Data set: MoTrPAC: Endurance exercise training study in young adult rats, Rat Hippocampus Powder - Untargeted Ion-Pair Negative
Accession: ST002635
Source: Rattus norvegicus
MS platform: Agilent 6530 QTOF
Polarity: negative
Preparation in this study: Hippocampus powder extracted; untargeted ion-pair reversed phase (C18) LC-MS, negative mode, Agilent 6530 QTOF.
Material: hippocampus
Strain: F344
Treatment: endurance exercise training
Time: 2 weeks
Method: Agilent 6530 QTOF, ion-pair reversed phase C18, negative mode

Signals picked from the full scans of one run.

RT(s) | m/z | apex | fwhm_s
405 | 666.056 | 2.1e3 | 6
405 | 946.989 | 2.0e3 | 8
405 | 1037.935 | 1.9e3 | 16
405 | 948.949 | 1.8e3 | 9
405 | 398.941 | 1.8e3 | 8
405 | 1120.965 | 1.7e3 | 4
405 | 768.961 | 1.6e3 | 6
405 | 678.956 | 1.6e3 | 8
405 | 580.981 | 1.3e3 | 7
406 | 484.960 | 2.5e3 | 9
406 | 350.978 | 2.0e3 | 10
406 | 485.014 | 1.9e3 | 6
406 | 872.951 | 1.9e3 | 7
406 | 1060.933 | 1.6e3 | 7
406 | 1132.973 | 1.3e3 | 8
407 | 389.097 | 3.5e3 | 4
408 | 866.080 | 6.5e3 | 3
408 | 694.069 | 5.8e3 | 4
408 | 760.102 | 3.8e3 | 4
408 | 792.045 | 3.2e3 | 5
408 | 1054.063 | 1.8e3 | 6
408 | 1002.002 | 1.7e3 | 6
408 | 346.296 | 1.3e3 | 13
409 | 927.116 | 6.4e3 | 4
409 | 598.049 | 6.4e3 | 6
409 | 844.099 | 6.0e3 | 4
409 | 516.041 | 5.8e3 | 5
409 | 522.055 | 5.8e3 | 4
409 | 845.102 | 5.6e3 | 5
409 | 1173.164 | 4.4e3 | 3
409 | 1017.120 | 4.3e3 | 3
409 | 995.137 | 4.1e3 | 3
409 | 1099.130 | 4.1e3 | 3
409 | 588.087 | 3.5e3 | 4
409 | 770.065 | 2.7e3 | 4
409 | 688.054 | 2.7e3 | 6
409 | 580.123 | 2.4e3 | 6
409 | 1192.143 | 2.3e3 | 4
409 | 921.100 | 2.2e3 | 7
409 | 318.077 | 2.2e3 | 12
409 | 1176.167 | 1.6e3 | 12
409 | 410.063 | 1.6e3 | 6
409 | 103.041 | 1.4e3 | 7
409 | 490.091 | 1.3e3 | 5
409 | 486.047 | 1.2e3 | 5
410 | 1062.185 | 6.2e3 | 12
410 | 1152.192 | 5.2e3 | 6
410 | 1158.205 | 5.0e3 | 4
410 | 905.133 | 4.5e3 | 6
410 | 1130.206 | 4.2e3 | 5
410 | 1000.142 | 4.0e3 | 13
410 | 841.094 | 3.7e3 | 7
410 | 325.991 | 3.7e3 | 12
410 | 986.190 | 3.7e3 | 11
410 | 1138.220 | 3.3e3 | 6
410 | 895.172 | 3.2e3 | 6
410 | 1170.165 | 2.8e3 | 8
410 | 1084.170 | 2.4e3 | 5
410 | 1189.759 | 2.2e3 | 8
410 | 300.049 | 2.2e3 | 24
410 | 863.078 | 2.1e3 | 4
410 | 691.062 | 2.1e3 | 12
410 | 1020.124 | 1.9e3 | 4
410 | 679.109 | 1.9e3 | 4
410 | 534.011 | 1.7e3 | 7
410 | 1078.155 | 1.7e3 | 4
410 | 843.092 | 1.7e3 | 7
410 | 1148.178 | 1.7e3 | 5
410 | 1163.734 | 1.7e3 | 7
410 | 454.088 | 1.6e3 | 5
410 | 350.041 | 1.5e3 | 17
410 | 1115.728 | 1.4e3 | 7
410 | 997.142 | 1.2e3 | 8
410 | 442.004 | 1.2e3 | 4
411 | 1114.240 | 4.0e3 | 6
411 | 1170.784 | 3.8e3 | 6
411 | 741.040 | 2.4e3 | 8
411 | 1181.778 | 2.0e3 | 5
411 | 1103.749 | 1.8e3 | 7
411 | 1178.767 | 1.8e3 | 6
411 | 1092.256 | 1.7e3 | 6
411 | 785.174 | 1.5e3 | 5
411 | 738.039 | 1.3e3 | 11
411 | 853.077 | 1.2e3 | 12
411 | 737.045 | 1.2e3 | 4
412 | 1159.792 | 5.3e3 | 6
412 | 1073.787 | 3.8e3 | 6
412 | 1122.775 | 3.4e3 | 6
412 | 1040.204 | 3.3e3 | 9
412 | 254.080 | 3.3e3 | 10
412 | 288.067 | 2.9e3 | 10
412 | 1133.762 | 2.6e3 | 6
412 | 920.243 | 2.6e3 | 6
412 | 1095.765 | 2.0e3 | 4
412 | 667.082 | 1.9e3 | 8
412 | 1093.758 | 1.9e3 | 4
412 | 1056.173 | 1.7e3 | 9
412 | 1066.223 | 1.6e3 | 7
412 | 1145.256 | 1.2e3 | 5
412 | 1094.261 | 1.2e3 | 6
